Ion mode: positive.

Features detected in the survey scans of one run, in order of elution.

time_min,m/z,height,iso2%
17.23,804.732,6.1e0,-
17.24,577.549,4.2e1,-
17.24,584.495,1.9e1,-
17.24,229.142,1.2e1,-
17.25,690.675,4.5e1,-
17.25,628.571,3.7e1,-
17.25,543.465,1.5e1,-
17.26,633.601,4.3e1,-
17.26,563.541,3.6e1,-
17.26,601.529,3.1e1,-
17.26,679.666,3.0e1,-
17.26,413.275,2.7e1,-
17.26,584.611,2.3e1,-
17.26,331.210,1.5e1,-
17.27,399.313,4.5e1,-
17.27,273.171,3.7e1,-
17.27,391.291,2.9e1,-
17.27,587.527,2.4e1,-
17.27,748.709,2.3e1,-
17.27,504.445,1.2e1,-
17.27,456.445,7.1e0,-
17.28,537.517,2.8e1,-
17.28,215.126,1.8e1,-
17.28,766.745,1.4e1,-
17.28,542.440,1.3e1,-
17.28,619.430,1.2e1,-
17.28,562.533,4.3e1,-
17.28,642.604,3.1e1,-
17.28,573.504,3.0e1,-
17.28,129.992,2.9e1,-
17.28,685.642,2.5e1,-
17.29,645.598,4.1e1,-
17.29,339.349,3.5e1,-
17.29,525.516,1.8e1,-
17.30,649.631,4.4e1,-
17.30,659.627,4.0e1,-
17.30,539.526,3.8e1,-
17.30,560.524,3.3e1,-
17.30,612.572,2.4e1,-
17.30,531.384,2.1e1,-
